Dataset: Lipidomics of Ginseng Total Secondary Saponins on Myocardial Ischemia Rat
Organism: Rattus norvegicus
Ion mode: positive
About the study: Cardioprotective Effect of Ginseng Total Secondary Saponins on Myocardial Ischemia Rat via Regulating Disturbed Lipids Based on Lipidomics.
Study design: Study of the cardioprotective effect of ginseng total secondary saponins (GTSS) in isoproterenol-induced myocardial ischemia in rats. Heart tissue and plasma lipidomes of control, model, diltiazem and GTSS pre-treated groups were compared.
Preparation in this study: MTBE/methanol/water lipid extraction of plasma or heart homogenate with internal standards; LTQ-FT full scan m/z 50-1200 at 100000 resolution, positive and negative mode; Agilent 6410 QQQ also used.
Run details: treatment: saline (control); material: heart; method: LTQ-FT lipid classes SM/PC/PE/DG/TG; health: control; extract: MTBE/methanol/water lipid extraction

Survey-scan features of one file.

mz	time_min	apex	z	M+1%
1063.672	7.68	4.1e4	-	-
570.355	7.73	8.9e4	1	33
544.386	7.73	5.6e3	-	-
478.293	7.74	9.2e4	1	25
979.578	7.76	8.4e4	1	56
526.313	7.76	1.0e4	-	-
1003.578	7.77	2.4e5	1	59
503.285	7.77	7.8e3	-	-
502.293	7.79	7.4e5	1	25
528.308	7.80	2.7e5	1	30
1029.595	7.80	6.1e4	-	-
524.275	7.80	4.3e4	-	-
997.626	7.80	3.0e4	1	56
814.577	7.80	1.2e4	-	-
496.340	7.82	4.3e5	1	24
546.355	7.87	8.3e4	1	25
518.322	7.87	2.5e4	-	-
570.355	7.91	4.4e4	-	-
476.274	7.93	1.4e4	-	-
454.293	7.95	1.4e5	1	20
502.314	7.95	2.8e4	-	-
938.573	7.95	1.1e4	-	-
528.308	7.96	2.7e5	1	25
504.309	7.96	3.8e4	1	16
981.594	7.96	2.5e4	-	-
950.552	7.96	2.1e4	-	-
550.290	7.96	1.9e4	-	-
679.511	7.96	1.5e4	-	-
701.493	7.96	1.4e4	-	-
462.358	7.96	1.2e4	-	-
514.293	7.98	1.5e5	1	27
497.266	7.98	4.1e4	-	-
519.248	7.98	2.6e4	-	-
793.599	7.98	6.1e3	-	-
815.581	7.98	5.9e3	-	-
992.597	8.01	2.4e4	1	43
490.293	8.03	6.9e4	-	-
466.293	8.03	4.4e4	-	-
473.266	8.03	2.5e4	-	-
968.599	8.04	9.0e4	1	57
944.598	8.04	7.8e4	1	50
990.581	8.04	1.6e4	-	-
496.316	8.04	9.2e3	-	-
496.309	8.04	7.1e3	-	-
991.672	8.06	6.5e4	1	61
496.340	8.07	1.4e6	1	24
518.322	8.07	4.5e4	1	19
449.266	8.07	2.5e4	-	-
491.296	8.07	2.0e4	-	-
467.296	8.07	9.1e3	-	-
485.288	8.09	9.2e4	1	21
502.314	8.09	6.0e4	1	28
980.620	8.09	3.9e4	-	-
1017.689	8.09	3.5e4	-	-
994.615	8.09	2.3e4	-	-
522.355	8.10	8.8e5	1	25
949.625	8.10	2.4e4	1	48
1023.641	8.10	1.2e4	-	-
467.277	8.10	9.2e3	-	-
938.573	8.12	3.2e4	-	-
926.553	8.12	1.3e4	-	-
907.578	8.15	6.5e4	-	-
454.293	8.18	4.3e5	-	-
964.589	8.18	4.0e4	-	-
476.275	8.18	2.7e4	-	-
528.329	8.24	1.3e5	-	-
990.603	8.24	4.9e4	1	62
480.308	8.26	2.2e5	1	26
959.610	8.26	5.2e4	-	-
961.615	8.26	1.0e4	-	-
528.308	8.29	3.7e4	-	-
522.355	8.31	5.4e5	1	26
572.371	8.31	5.2e4	1	29
1001.657	8.31	2.1e4	-	-
523.346	8.31	5.5e3	-	-
522.342	8.36	1.4e4	-	-
544.337	8.37	2.9e4	-	-
530.324	8.39	2.8e5	1	26
533.285	8.39	2.5e4	1	36
552.306	8.39	2.5e4	-	-
554.325	8.39	7.5e3	-	-
528.329	8.40	1.0e5	-	-
511.303	8.40	1.0e5	1	26
1009.626	8.40	2.4e4	1	62
1040.621	8.40	1.7e4	-	-
482.361	8.40	1.3e4	-	-
480.286	8.40	3.6e3	-	-
548.371	8.42	2.6e4	1	26
493.293	8.42	1.3e4	-	-
480.308	8.44	3.5e5	1	22
959.610	8.44	6.6e4	1	48
990.604	8.44	3.6e4	1	59
1012.587	8.44	1.0e4	-	-
572.371	8.47	2.6e4	-	-
502.290	8.47	2.5e4	1	34
480.322	8.47	2.9e3	-	-
403.233	8.48	6.8e4	1	24
904.567	8.48	5.2e4	1	45
926.549	8.48	1.9e4	-	-
420.259	8.48	1.5e4	-	-
